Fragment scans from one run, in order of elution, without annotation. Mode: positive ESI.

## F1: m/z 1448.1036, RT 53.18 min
690.669:835 691.645:273 704.664:119 705.681:38 758.671:999 759.634:375 772.686:145 773.689:58 873.657:35 941.693:82 942.720:34 1389.106:41 1390.137:37

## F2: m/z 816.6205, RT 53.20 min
184.022:74 605.659:999 617.680:59 629.751:80 630.721:133 631.680:686 675.599:38 718.748:64 757.568:202 758.680:293 799.718:32

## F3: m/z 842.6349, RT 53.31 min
184.006:246 631.745:31 655.753:107 656.734:171 657.680:999 783.597:64 784.670:323 824.764:39

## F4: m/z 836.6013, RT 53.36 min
184.005:429 184.975:103 186.026:36 651.609:999 749.488:42

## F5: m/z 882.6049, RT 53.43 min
90.925:61 95.090:56 104.107:63 131.881:56 170.029:68 184.074:999 207.092:64 261.926:60 292.138:55 308.005:346 308.068:71 338.180:56 377.192:68 392.985:52 443.254:71 469.543:63 478.328:286 487.748:61 502.331:619 504.343:232 541.227:67 622.879:67 623.745:65 624.243:59 751.444:62 795.491:173 822.545:69 880.091:64

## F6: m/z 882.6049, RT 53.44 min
308.109:97 478.448:134 502.426:369 504.536:171 600.305:135 602.174:135 602.859:39 625.566:38 626.425:247 627.597:34 628.430:50 683.718:39 795.686:129 822.624:999 823.651:182 864.909:99 865.910:31

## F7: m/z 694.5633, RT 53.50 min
184.074:999 185.077:242 186.078:100 694.567:35

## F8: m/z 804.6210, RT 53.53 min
102.055:39 146.982:65 184.074:999 599.503:37 605.551:737 621.486:278 745.480:130

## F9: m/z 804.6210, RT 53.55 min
184.033:46 605.018:37 605.694:999 621.614:38 744.690:43 745.665:216 746.700:525

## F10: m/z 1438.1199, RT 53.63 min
690.589:46 691.815:82 692.617:999 706.682:108 746.598:822 747.622:65 760.610:171 875.745:31 929.651:125 1379.080:54

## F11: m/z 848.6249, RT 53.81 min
95.085:62 109.101:39 119.085:48 120.966:437 124.037:340 157.103:30 184.074:588 185.078:72 198.166:31 207.999:49 222.014:999 305.719:30 341.305:160 375.956:32 443.248:31 463.218:165 465.238:53 627.535:109 649.517:349 654.175:31 665.442:118 667.525:38 747.490:140 755.138:33 802.991:33

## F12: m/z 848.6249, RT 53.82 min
221.939:304 563.687:33 566.324:104 592.495:34 605.652:131 627.686:65 649.596:483 662.855:37 663.695:186 665.629:111 747.569:999 750.703:40 761.517:31 788.521:31 789.513:96 790.601:289 830.463:102

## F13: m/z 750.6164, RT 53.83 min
184.074:999 185.077:330 186.078:360 187.081:85

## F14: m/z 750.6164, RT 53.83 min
184.005:596 184.967:250 185.970:277 186.974:66 359.333:114 360.258:232 361.259:171 362.388:39 363.370:34 364.330:59 375.361:56 388.264:119 389.289:145 390.312:665 391.269:871 392.272:469 393.322:78 565.596:41 609.533:999 732.576:344

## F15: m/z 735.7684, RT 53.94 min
184.074:999 185.077:171 186.078:41 368.389:167

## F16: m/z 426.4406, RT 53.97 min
170.112:299 198.195:58 296.326:658 300.281:58 338.386:95 354.397:52 366.292:44 396.658:65 408.471:999 409.449:284

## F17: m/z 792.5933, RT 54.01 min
184.054:695 185.014:42 605.731:83 606.746:118 607.696:641 651.665:999

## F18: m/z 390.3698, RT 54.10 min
107.010:6 143.811:7 205.976:6 251.921:6 292.300:184 303.332:6 377.047:7 390.371:999

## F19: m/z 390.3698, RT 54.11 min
278.294:140 290.286:57 291.315:47 292.332:999 306.317:51 362.449:78 371.445:64 372.304:311 373.291:147

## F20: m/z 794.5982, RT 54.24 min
184.037:999 185.026:177 611.635:89 652.677:48 653.647:66 735.589:349

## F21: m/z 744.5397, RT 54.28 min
183.992:354 184.973:67 601.639:92 602.660:153 603.615:999 684.578:45

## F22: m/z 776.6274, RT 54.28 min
125.000:31 184.073:999 185.077:315 186.078:299 187.081:60 621.487:48

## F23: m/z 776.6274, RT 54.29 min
183.968:131 184.973:40 185.986:46 389.378:32 577.572:635 591.585:999 607.523:146 635.583:119 719.547:51 758.475:31

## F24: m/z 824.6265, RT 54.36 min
184.074:999 185.077:209 186.078:65 198.090:57 207.999:35 222.015:108 603.540:40 625.517:53

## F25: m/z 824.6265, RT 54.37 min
184.005:111 185.090:35 222.031:38 461.438:44 551.655:40 611.640:112 625.605:351 639.688:999 641.668:33 683.052:38 683.804:81 723.663:70 726.723:45 742.741:196 764.843:30 765.637:96 766.679:262 806.725:92

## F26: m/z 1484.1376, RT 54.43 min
716.716:33 717.929:79 718.692:999 732.692:100 766.674:759 767.685:53 780.684:134 901.671:44 949.724:92 1425.104:44

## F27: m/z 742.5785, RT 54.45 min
184.018:337 601.601:999 682.592:224 683.574:100

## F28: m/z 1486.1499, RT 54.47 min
718.677:670 719.690:999 720.680:511 732.749:70 733.721:100 734.667:54 766.740:403 767.709:708 768.711:484 780.685:62 781.722:106 782.777:97 901.726:31 902.755:40 949.766:39 950.787:81 951.844:63 1427.043:106

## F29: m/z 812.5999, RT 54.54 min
183.974:999 185.011:196 185.974:52 207.941:119 393.201:46 605.619:122 627.578:889 689.467:99 714.625:60 725.541:131 753.579:59

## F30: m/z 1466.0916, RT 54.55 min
693.700:39 718.675:209 719.650:345 720.746:182 731.642:346 732.687:807 733.733:77 734.680:999 735.706:567 745.962:80 746.825:192 747.700:206 748.723:248 749.698:80 760.707:38 761.780:81 915.682:47 917.729:423 918.725:694 931.792:37 1407.212:85

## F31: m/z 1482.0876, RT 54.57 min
690.659:39 716.747:999 730.829:139 734.703:196 735.777:300 736.797:118 740.790:41 745.670:31 746.790:205 747.667:257 748.780:164 760.723:32 761.745:41 766.735:964 780.782:137 899.836:38 918.740:46 949.799:51 1423.109:52

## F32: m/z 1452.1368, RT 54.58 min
716.692:34 717.956:92 718.687:999 719.648:45 732.699:116 734.638:669 735.660:61 748.674:156 901.743:36 917.653:97 1393.174:48

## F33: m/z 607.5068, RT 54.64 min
135.085:44 149.100:33 197.105:38 261.211:41 265.234:73 266.295:72 267.227:66 277.245:31 279.274:999 293.255:33 309.270:54 551.529:175 589.592:113

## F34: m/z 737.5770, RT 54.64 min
184.074:999 185.077:347 186.078:272 187.081:36

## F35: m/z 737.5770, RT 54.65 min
183.984:999 184.984:376 185.992:253

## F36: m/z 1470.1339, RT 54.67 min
98.984:40 125.000:114 184.074:999 185.077:147 186.078:42

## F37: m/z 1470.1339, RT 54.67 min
734.743:654 735.697:999 736.642:536 748.680:91 749.708:156 750.692:82 918.742:61 919.720:46 1411.200:55

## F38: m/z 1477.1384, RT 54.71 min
718.648:43 734.620:666 735.639:362 736.618:183 742.663:246 743.684:420 744.663:999 748.622:120 749.627:51 757.701:50 758.679:117 917.633:77 927.775:37 1419.141:80

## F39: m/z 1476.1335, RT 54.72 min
734.675:907 742.661:999 748.679:145 756.746:126 917.790:78 925.734:55 1417.143:60

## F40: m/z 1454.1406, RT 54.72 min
98.984:42 125.000:118 184.074:999 185.077:104

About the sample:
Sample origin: Homo sapiens
Mass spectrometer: LTQ Orbitrap Velos
Preparation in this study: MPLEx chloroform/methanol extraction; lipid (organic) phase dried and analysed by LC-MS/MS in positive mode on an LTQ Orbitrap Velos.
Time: 7 hours
Material: Calu-3 2B4 cells
Treatment: icMERS-CoV infection
Method: lipidomics, positive mode
Data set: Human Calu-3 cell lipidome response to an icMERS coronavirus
